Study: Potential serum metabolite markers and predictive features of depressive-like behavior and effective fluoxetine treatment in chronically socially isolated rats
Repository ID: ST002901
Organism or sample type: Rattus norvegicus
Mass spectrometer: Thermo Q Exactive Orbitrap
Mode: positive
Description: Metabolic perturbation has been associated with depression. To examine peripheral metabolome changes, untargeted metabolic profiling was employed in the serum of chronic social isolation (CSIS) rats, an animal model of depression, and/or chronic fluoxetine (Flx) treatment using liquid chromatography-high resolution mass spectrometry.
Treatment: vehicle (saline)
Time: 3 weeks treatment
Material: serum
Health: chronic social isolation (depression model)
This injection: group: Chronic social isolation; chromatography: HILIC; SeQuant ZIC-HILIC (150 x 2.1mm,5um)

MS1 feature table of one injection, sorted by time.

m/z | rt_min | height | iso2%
166.061 | 13.98 | 7.3e4 | -
708.231 | 13.98 | 7.3e4 | -
70.022 | 13.98 | 6.9e4 | -
694.723 | 13.98 | 6.5e4 | -
409.144 | 13.98 | 6.2e4 | -
131.081 | 13.98 | 6.1e4 | -
64.777 | 13.98 | 5.9e4 | -
328.320 | 13.98 | 5.7e4 | -
185.128 | 13.98 | 5.6e4 | -
239.148 | 13.98 | 4.9e4 | -
352.320 | 13.98 | 4.9e4 | -
101.071 | 13.98 | 4.8e4 | -
205.041 | 13.98 | 4.7e4 | -
356.351 | 13.98 | 4.0e4 | -
189.046 | 13.98 | 3.9e4 | -
238.027 | 13.98 | 3.7e4 | -
242.102 | 13.98 | 3.7e4 | -
87.100 | 13.98 | 3.6e4 | -
218.138 | 13.98 | 3.4e4 | -
787.601 | 13.98 | 3.3e4 | -
113.963 | 13.98 | 3.1e4 | -
180.102 | 13.98 | 2.9e4 | -
165.046 | 13.98 | 2.7e4 | -
139.123 | 13.98 | 2.3e4 | -
97.063 | 13.98 | 2.1e4 | -
258.132 | 14.04 | 1.5e5 | -
83.040 | 14.04 | 7.1e4 | -
595.152 | 14.04 | 4.9e4 | -
392.105 | 14.04 | 3.7e4 | -
117.102 | 14.04 | 3.3e4 | -
811.600 | 14.04 | 2.8e4 | -
108.057 | 14.04 | 1.8e4 | -
231.170 | 14.10 | 2.8e5 | -
83.081 | 14.10 | 5.0e4 | -
173.128 | 14.10 | 4.5e4 | -
380.016 | 14.10 | 3.9e4 | -
153.993 | 14.10 | 2.0e4 | -
72.044 | 14.10 | 2.0e4 | -
81.046 | 14.15 | 1.0e5 | -
365.069 | 14.15 | 2.9e4 | -
169.097 | 14.20 | 3.8e4 | -
133.062 | 14.20 | 2.2e4 | -
121.065 | 14.20 | 1.6e4 | -
144.982 | 14.26 | 1.2e6 | -
224.011 | 14.26 | 3.9e5 | -
139.988 | 14.26 | 2.3e5 | -
110.020 | 14.26 | 1.8e5 | -
180.021 | 14.26 | 1.6e5 | -
181.014 | 14.26 | 1.5e5 | -
196.016 | 14.26 | 1.5e5 | -
181.988 | 14.26 | 1.5e5 | -
226.012 | 14.26 | 1.2e5 | -
199.001 | 14.26 | 1.1e5 | -
141.958 | 14.26 | 1.0e5 | -
209.946 | 14.26 | 8.1e4 | -
186.981 | 14.26 | 7.4e4 | -
195.005 | 14.26 | 7.4e4 | -
161.128 | 14.26 | 6.9e4 | -
200.996 | 14.26 | 5.8e4 | -
198.004 | 14.26 | 4.4e4 | -
128.951 | 14.26 | 4.0e4 | -
354.931 | 14.26 | 3.8e4 | -
213.983 | 14.26 | 3.5e4 | -
239.069 | 14.26 | 3.4e4 | -
167.998 | 14.26 | 3.1e4 | -
196.004 | 14.26 | 2.9e4 | -
92.037 | 14.26 | 2.9e4 | -
684.255 | 14.32 | 5.1e4 | -
107.967 | 14.32 | 4.8e4 | -
582.793 | 14.32 | 2.3e4 | -
808.580 | 14.32 | 2.1e4 | -
238.081 | 14.32 | 1.8e4 | -
135.003 | 14.37 | 1.2e5 | -
270.977 | 14.37 | 3.5e4 | -
216.922 | 14.37 | 2.9e4 | -
381.260 | 14.37 | 2.0e4 | -
394.300 | 14.37 | 1.9e4 | -
121.974 | 14.37 | 1.6e4 | -
74.096 | 14.43 | 1.3e6 | -
229.129 | 14.43 | 7.9e5 | -
74.060 | 14.43 | 3.7e5 | -
251.111 | 14.43 | 9.8e4 | -
148.993 | 14.43 | 2.7e4 | -
127.050 | 14.43 | 2.5e4 | -
133.133 | 14.48 | 5.1e5 | -
296.127 | 14.48 | 2.3e5 | -
238.089 | 14.48 | 5.5e4 | -
82.945 | 14.48 | 2.3e4 | -
269.210 | 14.48 | 2.0e4 | -
245.185 | 14.54 | 3.9e5 | -
187.144 | 14.54 | 7.4e4 | -
80.948 | 14.54 | 5.4e4 | -
130.159 | 14.59 | 4.5e5 | -
250.177 | 14.59 | 6.0e4 | -
342.336 | 14.59 | 2.6e4 | -
132.987 | 14.59 | 2.2e4 | -
212.095 | 14.59 | 2.0e4 | -
225.196 | 14.59 | 1.9e4 | -
128.062 | 14.59 | 1.9e4 | -
300.201 | 14.59 | 1.8e4 | -
83.058 | 14.65 | 4.1e5 | -
141.113 | 14.65 | 3.8e5 | -
60.045 | 14.65 | 2.2e5 | -
255.133 | 14.65 | 1.2e5 | -
144.065 | 14.65 | 6.8e4 | -
202.068 | 14.65 | 4.2e4 | -
217.154 | 14.65 | 3.2e4 | -
85.039 | 14.65 | 2.1e4 | -
174.112 | 14.65 | 2.0e4 | -
105.953 | 14.65 | 1.7e4 | -
180.086 | 14.70 | 2.6e5 | -
162.076 | 14.70 | 1.6e5 | -
198.123 | 14.76 | 6.4e5 | -
220.105 | 14.76 | 3.3e5 | -
154.134 | 14.76 | 2.1e5 | -
199.119 | 14.76 | 1.0e5 | -
201.990 | 14.76 | 3.8e4 | -
145.049 | 14.76 | 2.0e4 | -
112.112 | 14.76 | 2.0e4 | -
133.062 | 14.76 | 1.8e4 | -
100.079 | 14.81 | 2.5e4 | -
74.096 | 14.87 | 1.4e6 | -
260.160 | 14.87 | 2.2e5 | -
266.186 | 14.87 | 6.1e4 | -
83.080 | 14.87 | 4.7e4 | -
243.078 | 14.87 | 2.1e4 | -
383.330 | 14.87 | 1.7e4 | -
225.132 | 14.92 | 1.3e5 | -
158.128 | 14.92 | 1.1e5 | -
204.147 | 14.92 | 9.2e4 | -
132.102 | 14.98 | 1.5e6 | -
90.055 | 14.98 | 1.1e6 | -
114.066 | 14.98 | 5.9e5 | -
404.174 | 14.98 | 8.8e4 | -
884.704 | 14.98 | 7.3e4 | -
884.956 | 14.98 | 6.9e4 | -
133.063 | 14.98 | 2.7e4 | -
96.057 | 14.98 | 2.6e4 | -
316.970 | 14.98 | 1.9e4 | -
129.074 | 14.98 | 1.8e4 | -
105.074 | 14.98 | 1.7e4 | -
192.061 | 15.03 | 6.2e5 | -
84.057 | 15.03 | 5.2e5 | -
130.159 | 15.03 | 4.9e5 | -
141.113 | 15.03 | 4.4e5 | -
222.114 | 15.03 | 1.1e5 | -
110.008 | 15.03 | 1.0e5 | -
194.059 | 15.03 | 9.7e4 | -
166.064 | 15.03 | 6.0e4 | -
83.080 | 15.03 | 5.8e4 | -
166.054 | 15.03 | 5.4e4 | -
180.065 | 15.03 | 4.2e4 | -
211.056 | 15.03 | 3.8e4 | -
242.283 | 15.03 | 3.4e4 | -
147.983 | 15.03 | 2.9e4 | -
230.247 | 15.03 | 2.9e4 | -
106.086 | 15.03 | 2.8e4 | -
154.086 | 15.03 | 2.4e4 | -
201.102 | 15.03 | 2.3e4 | -
256.091 | 15.03 | 2.3e4 | -
204.123 | 15.03 | 2.2e4 | -
259.089 | 15.03 | 2.0e4 | -
82.065 | 15.03 | 1.9e4 | -
172.133 | 15.03 | 1.9e4 | -
121.084 | 15.03 | 1.6e4 | -
211.119 | 15.09 | 6.8e4 | -
246.144 | 15.09 | 4.1e4 | -
197.103 | 15.15 | 4.4e5 | -
219.085 | 15.15 | 1.1e5 | -
276.155 | 15.15 | 9.1e4 | -
206.114 | 15.15 | 6.5e4 | -
110.071 | 15.15 | 5.1e4 | -
228.096 | 15.15 | 2.3e4 | -
115.054 | 15.15 | 1.7e4 | -
105.042 | 15.20 | 6.7e5 | -
123.040 | 15.20 | 5.5e5 | 13
114.066 | 15.20 | 5.1e5 | -
152.036 | 15.20 | 3.4e5 | 7
94.045 | 15.20 | 1.2e5 | -
170.041 | 15.20 | 8.9e4 | -
165.067 | 15.20 | 5.4e4 | -
124.024 | 15.20 | 4.0e4 | -
95.044 | 15.20 | 3.2e4 | -
160.075 | 15.20 | 2.6e4 | -
248.983 | 15.20 | 2.4e4 | -
204.956 | 15.20 | 2.0e4 | -
165.051 | 15.26 | 9.6e5 | 14
84.057 | 15.26 | 4.6e5 | -
164.066 | 15.26 | 3.9e5 | -
225.123 | 15.26 | 2.2e5 | -
219.133 | 15.26 | 1.5e5 | -
317.181 | 15.26 | 1.4e5 | -
193.062 | 15.26 | 6.1e4 | -
288.118 | 15.26 | 6.0e4 | -
169.045 | 15.26 | 5.6e4 | -
141.051 | 15.26 | 5.2e4 | -
124.041 | 15.26 | 4.4e4 | -
184.056 | 15.26 | 2.4e4 | -
222.022 | 15.26 | 2.4e4 | -
147.168 | 15.26 | 1.9e4 | -
